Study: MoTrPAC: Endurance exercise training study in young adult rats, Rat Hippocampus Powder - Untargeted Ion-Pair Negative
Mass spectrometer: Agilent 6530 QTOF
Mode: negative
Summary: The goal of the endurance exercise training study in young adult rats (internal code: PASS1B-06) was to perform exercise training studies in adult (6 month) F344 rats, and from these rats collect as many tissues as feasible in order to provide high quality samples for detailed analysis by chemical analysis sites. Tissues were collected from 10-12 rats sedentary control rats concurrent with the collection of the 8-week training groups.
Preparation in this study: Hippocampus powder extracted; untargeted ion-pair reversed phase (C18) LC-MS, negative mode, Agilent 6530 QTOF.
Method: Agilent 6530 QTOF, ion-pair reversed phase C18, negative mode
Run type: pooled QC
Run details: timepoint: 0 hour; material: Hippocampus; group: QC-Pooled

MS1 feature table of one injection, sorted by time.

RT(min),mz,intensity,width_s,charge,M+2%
14.94,977.423,1.1e3,4,-,-
14.94,770.231,1.1e3,4,-,-
14.94,701.302,1.0e3,4,-,-
14.94,143.981,9.8e2,4,-,-
14.94,1157.439,9.7e2,5,-,-
14.94,826.726,9.7e2,4,-,-
14.95,868.454,3.9e3,4,-,-
14.95,1025.486,3.5e3,4,1,21
14.95,711.272,3.0e3,4,-,-
14.95,389.280,2.7e3,4,-,-
14.95,497.279,1.6e3,4,-,-
14.95,969.159,1.5e3,4,-,-
14.95,953.424,1.3e3,4,-,-
14.95,594.258,1.2e3,4,-,-
14.95,608.281,1.0e3,6,-,-
14.99,552.332,1.8e3,5,-,-
14.99,769.328,1.6e3,6,-,-
15.00,775.276,4.7e3,5,-,-
15.00,942.105,4.1e3,3,-,-
15.00,945.230,3.7e3,5,1,-
15.00,570.287,3.3e3,14,-,-
15.00,570.327,2.2e3,5,-,-
15.00,688.327,2.1e3,11,-,-
15.00,558.297,1.6e3,4,-,-
15.00,552.277,1.4e3,6,-,-
15.00,621.305,1.4e3,5,-,-
15.00,925.165,1.4e3,5,-,-
15.00,143.991,1.2e3,6,-,-
15.00,1034.144,1.0e3,4,-,-
15.02,691.300,2.2e3,10,-,-
15.02,476.280,1.7e3,3,-,-
15.02,656.833,1.6e3,6,-,-
15.02,657.275,1.4e3,8,-,-
15.02,1124.653,1.4e3,5,1,-
15.02,1052.620,1.4e3,6,-,-
15.02,543.306,1.2e3,5,-,-
15.02,231.943,9.8e2,6,-,-
15.02,478.295,9.7e2,7,-,-
15.04,983.994,3.0e3,6,1,-
15.04,362.238,2.8e3,5,-,-
15.04,836.252,2.5e3,5,-,-
15.04,679.246,2.4e3,6,-,-
15.04,591.294,2.3e3,6,-,-
15.04,921.231,2.0e3,5,-,-
15.04,493.339,1.8e3,6,-,-
15.04,571.855,1.7e3,6,-,-
15.04,882.532,1.7e3,4,-,-
15.04,667.625,1.5e3,6,-,-
15.04,475.329,1.5e3,6,1,-
15.04,401.898,1.3e3,5,-,-
15.04,934.179,1.1e3,4,-,-
15.04,692.314,9.9e2,11,-,-
15.05,311.169,4.5e3,6,-,-
15.05,666.299,3.0e3,5,1,-
15.05,337.206,2.3e3,4,-,-
15.05,660.348,2.1e3,5,1,-
15.05,810.600,2.0e3,6,-,-
15.05,764.227,1.8e3,5,-,-
15.05,1184.699,1.6e3,6,1,-
15.05,663.324,1.5e3,5,-,-
15.05,727.642,1.3e3,6,-,-
15.05,849.201,1.2e3,6,-,-
15.05,783.406,1.0e3,5,-,-
15.05,1019.018,9.8e2,5,-,-
15.07,682.284,3.9e3,3,-,-
15.07,568.257,3.2e3,4,-,-
15.07,604.406,3.1e3,6,-,-
15.07,509.156,3.1e3,4,-,-
15.07,494.332,2.7e3,6,-,-
15.07,981.018,2.4e3,6,-,-
15.07,741.808,2.2e3,6,-,-
15.07,679.111,2.0e3,4,-,-
15.07,1081.720,2.0e3,5,-,-
15.07,679.306,2.0e3,4,-,-
15.07,751.275,1.7e3,5,1,-
15.07,822.611,1.7e3,6,1,-
15.07,568.317,1.3e3,8,-,-
15.07,495.298,1.3e3,22,-,-
15.07,1166.695,1.2e3,6,-,-
15.07,486.876,1.2e3,5,-,-
15.07,491.323,1.1e3,6,-,-
15.07,396.148,1.1e3,6,-,-
15.07,977.501,1.1e3,5,-,-
15.07,690.397,9.8e2,6,-,-
15.09,681.296,1.1e3,9,-,-
15.10,604.361,2.7e3,11,-,-
15.12,311.145,4.0e3,6,-,-
15.12,452.244,3.0e3,5,-,-
15.12,59.010,2.9e3,6,-,-
15.12,724.248,1.7e3,6,-,-
15.12,460.271,1.6e3,6,-,-
15.12,667.576,1.5e3,6,-,-
15.12,711.327,1.5e3,12,-,-
15.12,806.243,1.4e3,6,-,-
15.12,595.339,1.4e3,6,-,-
15.12,727.321,1.3e3,4,-,-
15.12,410.130,1.2e3,6,-,-
15.12,809.216,1.1e3,4,-,-
15.12,508.182,1.1e3,6,-,-
15.12,684.299,9.8e2,8,-,-
15.12,475.292,9.7e2,6,-,-
15.14,982.132,4.7e3,6,1,-
15.14,956.045,4.4e3,5,1,19
15.14,1052.572,4.2e3,5,1,-
15.14,607.215,3.9e3,6,-,-
15.14,573.379,2.8e3,6,1,-
15.14,1137.541,2.7e3,5,1,-
15.14,834.467,2.6e3,7,1,-
15.14,631.287,2.5e3,6,-,-
15.14,721.275,2.1e3,5,-,-
15.14,731.567,1.8e3,6,-,-
15.14,714.165,1.6e3,5,-,-
15.14,609.213,1.6e3,6,-,-
15.14,592.277,1.3e3,6,-,-
15.14,1017.538,1.1e3,5,-,-
15.14,799.138,1.1e3,4,-,-
15.14,425.148,1.0e3,6,-,-
15.14,316.896,9.8e2,6,-,-
15.14,1004.410,9.8e2,4,-,-
15.15,381.202,3.9e3,6,-,-
15.15,1067.103,3.5e3,6,1,16
15.15,764.163,3.0e3,6,1,-
15.15,1004.541,2.6e3,5,1,-
15.15,849.136,2.4e3,6,-,-
15.15,388.222,2.2e3,5,-,-
15.15,911.694,2.1e3,6,-,-
15.15,934.106,1.8e3,6,-,-
15.15,1019.078,1.5e3,5,-,-
15.15,848.999,1.4e3,6,-,-
15.15,1089.514,1.3e3,4,-,-
15.15,919.440,1.1e3,6,-,-
15.15,1104.054,1.1e3,5,-,-
15.15,491.284,1.0e3,5,-,-
15.17,591.247,3.9e3,5,-,-
15.17,679.195,3.8e3,6,1,-
15.17,496.274,3.5e3,10,-,-
15.17,494.260,2.5e3,6,-,-
15.17,810.538,2.2e3,6,-,-
15.17,1152.075,2.0e3,6,1,-
15.17,589.345,1.6e3,6,-,-
15.17,657.226,1.6e3,5,-,-
15.17,575.329,1.6e3,5,1,-
15.17,764.029,1.6e3,6,-,-
15.17,729.341,1.5e3,6,1,-
15.17,741.337,1.2e3,6,-,-
15.17,569.279,1.2e3,7,-,-
15.17,673.243,1.2e3,5,-,-
15.17,674.312,1.1e3,7,-,-
15.17,868.501,1.0e3,7,-,-
15.19,389.279,2.7e3,6,-,-
15.19,980.944,2.2e3,6,-,-
15.19,1081.637,1.7e3,6,-,-
15.19,1166.606,1.4e3,6,-,-
15.19,401.867,1.2e3,6,-,-
15.19,143.980,1.2e3,6,-,-
15.20,581.321,4.6e3,3,-,-
15.20,527.296,2.4e3,5,-,-
15.20,585.303,1.7e3,5,-,-
15.24,923.247,4.4e3,4,-,-
15.24,924.372,3.8e3,5,1,-
15.24,526.298,3.7e3,4,-,-
15.24,1008.225,2.7e3,4,-,-
15.24,716.257,2.6e3,3,-,-
15.24,458.350,2.4e3,5,-,-
15.24,461.319,2.3e3,4,-,-
15.24,543.326,2.3e3,5,-,-
15.24,549.321,1.7e3,4,-,-
15.24,631.335,1.6e3,4,-,-
15.24,692.321,1.5e3,13,-,-
15.24,589.390,1.4e3,13,-,-
15.24,723.386,1.3e3,4,-,-
15.24,432.216,1.2e3,6,-,-
15.25,665.342,4.7e3,5,-,-
15.25,684.410,3.8e3,7,1,-
15.25,545.331,3.3e3,5,-,-
15.25,670.394,3.0e3,5,1,-
15.25,1104.685,2.3e3,4,-,-
15.25,1093.200,2.2e3,4,-,-
15.25,461.290,2.1e3,5,-,-
15.25,568.326,1.9e3,8,-,-
15.25,772.362,1.6e3,4,-,-
15.25,493.338,1.2e3,9,-,-
15.25,566.502,1.2e3,7,-,-
15.25,526.459,1.2e3,5,-,-
15.25,460.283,1.2e3,10,-,-
15.25,401.898,1.1e3,5,-,-
15.25,618.304,1.0e3,23,-,-
15.27,1004.338,4.0e3,8,1,23
15.27,534.283,3.6e3,6,-,-
15.27,622.233,2.5e3,5,-,-
15.27,496.312,2.3e3,11,1,-
15.27,359.221,2.2e3,8,-,-
15.27,613.287,2.1e3,6,1,-
15.27,806.501,1.9e3,10,-,-
15.27,652.382,1.6e3,6,-,-
15.27,667.626,1.6e3,19,-,-
15.27,798.564,1.4e3,5,-,-
15.27,506.326,1.2e3,6,-,-
15.27,1026.321,1.2e3,6,1,-
15.27,956.654,1.1e3,6,-,-
15.27,792.186,1.1e3,5,-,-
15.27,823.610,1.0e3,9,-,-
15.27,1022.667,1.0e3,8,-,-
15.27,1126.611,1.0e3,7,-,-
15.27,769.423,1.0e3,11,-,-
15.29,277.217,4.1e3,6,1,-
15.29,1032.591,3.1e3,5,1,-
15.29,143.992,3.0e3,14,-,-
15.29,362.195,2.4e3,5,-,-
15.29,809.279,2.3e3,10,-,-
15.29,1019.650,2.2e3,8,1,-
15.29,806.305,2.0e3,10,-,-
15.29,707.211,1.7e3,7,-,-
15.29,1041.634,1.4e3,8,-,-
15.29,894.256,1.3e3,9,-,-
15.29,1108.619,1.3e3,5,-,-
15.29,796.552,1.3e3,6,-,-
15.29,616.283,1.2e3,7,-,-
15.29,527.407,9.8e2,5,-,-
15.30,718.354,4.8e3,9,1,-
15.30,724.303,4.0e3,10,-,-
15.30,970.135,3.9e3,5,1,-
15.30,728.280,3.4e3,9,1,-
15.30,950.388,3.3e3,6,1,-
15.30,605.477,3.0e3,4,-,-
15.30,1023.645,2.3e3,10,1,-
15.30,803.330,2.2e3,10,1,-
15.30,1117.566,1.8e3,5,1,-
15.30,631.377,1.4e3,7,-,-
15.30,820.517,1.3e3,15,-,-
15.32,1131.683,3.1e3,6,1,-
15.32,540.334,2.7e3,7,1,-
15.32,312.178,2.3e3,9,-,-
15.32,309.205,2.1e3,8,-,-
15.32,807.509,2.0e3,7,1,-
15.32,804.538,1.9e3,6,-,-
15.32,990.584,1.8e3,6,1,-
15.32,1034.611,1.5e3,7,-,-
15.32,625.317,9.6e2,7,-,-
15.34,321.210,2.4e3,5,-,-
15.34,528.474,1.9e3,18,-,-
15.34,943.584,1.7e3,8,1,-
15.34,987.611,1.6e3,6,1,-
15.34,485.282,1.6e3,6,-,-
15.34,982.670,1.3e3,4,-,-
15.34,1031.635,1.3e3,7,-,-
15.34,112.986,1.0e3,12,-,-
15.34,644.355,9.7e2,10,-,-
15.34,713.400,9.7e2,12,-,-
15.35,1045.666,3.4e3,7,1,40
15.35,1152.164,3.3e3,12,1,15
15.35,1030.352,3.2e3,8,1,35
15.35,569.340,2.6e3,7,-,-
15.35,946.557,2.6e3,6,-,-
15.35,902.534,2.2e3,7,-,-
15.35,1152.628,2.1e3,5,-,-
15.35,484.365,2.0e3,8,1,-
15.35,1067.649,2.0e3,6,1,-
15.35,461.294,1.9e3,6,-,-
15.35,899.558,1.8e3,7,1,-
15.35,725.304,1.6e3,8,-,-
15.35,699.384,1.4e3,8,-,-
15.35,1052.335,1.2e3,8,-,-
15.35,994.616,1.1e3,4,-,-
15.35,1081.692,1.0e3,8,-,-
15.35,141.017,1.0e3,11,-,-
15.37,1067.185,4.5e3,11,1,-
15.37,572.317,3.5e3,10,1,-
15.37,1058.605,2.3e3,6,1,-
15.37,855.533,1.8e3,7,-,-
15.37,481.316,1.6e3,9,-,-
15.37,205.084,1.5e3,5,-,-
15.37,680.413,1.2e3,9,-,-
15.37,742.271,1.1e3,10,-,-
15.37,950.591,1.0e3,6,-,-
15.39,733.227,2.1e3,5,1,-
15.39,566.363,1.9e3,8,-,-
15.39,506.291,1.8e3,8,-,-
15.39,903.588,1.5e3,7,-,-
15.39,1143.582,1.4e3,6,1,-
15.39,891.281,1.2e3,11,-,-
15.39,903.182,1.0e3,8,-,-
15.39,862.537,1.0e3,5,-,-
15.40,1075.693,4.6e3,7,1,-
15.40,421.292,3.2e3,7,-,-
15.40,648.251,2.4e3,8,-,-
15.40,1101.711,2.4e3,5,1,-
15.40,811.505,2.1e3,6,1,-
15.40,1084.619,2.0e3,6,1,-
15.40,767.479,1.5e3,4,-,-
15.40,906.567,1.3e3,8,-,-
15.40,1071.681,1.2e3,7,1,-
15.40,645.277,1.2e3,7,-,-
15.42,999.641,3.9e3,6,1,-
15.42,438.294,3.4e3,11,-,-
15.42,729.387,3.1e3,7,1,-
15.42,747.343,2.4e3,6,-,-
15.42,631.494,2.1e3,4,1,-
15.42,750.318,2.0e3,12,-,-
15.42,859.558,1.9e3,5,1,-
15.42,395.248,1.8e3,5,-,-
15.42,815.537,1.8e3,7,1,-
15.42,566.354,1.6e3,6,-,-
15.42,1160.671,1.5e3,10,-,-
15.42,696.386,1.3e3,10,1,-
15.42,698.268,1.3e3,12,-,-
15.42,833.528,1.2e3,6,-,-
15.42,835.295,1.1e3,10,-,-
15.42,715.365,1.1e3,9,-,-
15.42,832.322,1.1e3,6,-,-
15.42,683.387,1.0e3,8,-,-
15.44,1189.664,4.1e3,6,1,24
15.44,335.221,3.6e3,7,1,-
15.44,633.353,2.8e3,8,1,-
15.44,420.199,2.0e3,7,-,-
15.44,506.324,2.0e3,7,-,-
15.44,744.370,1.9e3,8,-,-
15.44,417.224,1.7e3,7,-,-
15.44,818.206,1.7e3,8,-,-
15.44,529.428,1.6e3,7,-,-
15.44,668.627,1.2e3,14,-,-
15.44,435.253,1.1e3,7,-,-
15.44,832.515,1.1e3,8,-,-
15.45,1093.202,4.2e3,9,1,-
15.45,1178.178,3.5e3,11,1,-
15.45,630.379,3.0e3,6,-,-
15.45,678.398,1.4e3,14,-,-
15.45,507.441,1.3e3,5,-,-
15.45,491.322,1.0e3,48,-,-
15.47,603.439,3.8e3,5,-,-
15.47,655.473,3.1e3,5,1,-
15.47,491.239,2.7e3,6,-,-
15.47,497.188,2.5e3,5,-,-
15.47,821.435,2.0e3,7,1,-
15.47,933.558,2.0e3,5,1,-
15.47,930.584,1.6e3,5,-,-
15.47,401.898,1.4e3,12,-,-
15.47,576.216,1.3e3,5,-,-
15.49,984.151,4.3e3,5,1,-
15.49,494.213,3.2e3,6,-,-
15.49,681.325,2.5e3,5,-,-
15.49,1120.669,1.4e3,5,1,-
15.49,1109.190,1.3e3,7,-,-
15.49,439.275,1.1e3,5,-,-
15.49,573.242,1.0e3,4,-,-
15.49,1094.655,1.0e3,10,-,-
15.50,769.276,4.4e3,5,1,-
15.50,854.253,3.0e3,6,-,-
15.50,939.229,2.1e3,6,-,-
15.50,608.323,2.1e3,5,-,-
15.50,707.391,1.3e3,12,-,-
15.50,654.366,1.1e3,10,-,-
15.52,725.325,1.7e3,7,1,-
15.52,537.320,1.7e3,5,-,-
15.52,518.285,1.5e3,7,-,-
15.52,1024.208,1.3e3,5,-,-
15.52,946.510,1.2e3,5,-,-
15.52,483.300,1.1e3,7,-,-
15.52,858.476,9.6e2,13,-,-
15.54,521.262,3.3e3,7,1,-
15.54,606.239,2.7e3,6,-,-
15.54,579.441,2.5e3,4,-,-
15.54,447.307,2.2e3,6,-,-
15.54,691.217,2.0e3,6,-,-
15.54,544.282,1.9e3,20,-,-
15.54,925.541,1.5e3,6,-,-
15.54,738.431,1.4e3,5,-,-
15.54,545.281,1.2e3,12,-,-
15.54,930.497,1.1e3,27,-,-
15.54,693.374,1.1e3,12,-,-
15.54,736.406,9.8e2,8,-,-
15.55,799.413,3.0e3,6,1,-
15.55,909.558,2.9e3,8,1,-
15.55,762.507,2.0e3,4,1,-
15.55,743.446,2.0e3,10,1,-
15.55,637.194,1.8e3,7,-,-
15.55,946.150,1.5e3,5,-,-
15.55,906.582,1.3e3,6,-,-
15.57,552.217,4.5e3,7,1,-
15.57,549.243,4.3e3,6,1,-
15.57,555.192,3.6e3,6,1,-
15.57,485.144,3.5e3,7,1,38
15.57,558.261,3.4e3,7,1,-
15.57,796.438,3.2e3,6,1,-
15.57,1037.681,2.5e3,5,1,-
15.57,1040.655,2.4e3,5,1,-
15.57,883.542,2.3e3,6,1,-
15.57,634.220,2.2e3,6,-,-
15.57,776.193,1.8e3,7,1,-
15.57,801.214,1.8e3,8,-,-
15.57,640.169,1.6e3,8,-,-
15.57,861.171,1.4e3,5,-,-
15.57,726.393,1.4e3,5,1,-
15.57,1049.842,1.2e3,5,-,-
15.57,886.194,1.2e3,7,-,-
15.57,1125.639,1.2e3,4,-,-
15.57,538.347,1.1e3,14,-,-
15.57,708.399,1.1e3,15,-,-
15.57,735.540,1.0e3,5,-,-
15.57,884.388,1.0e3,6,-,-
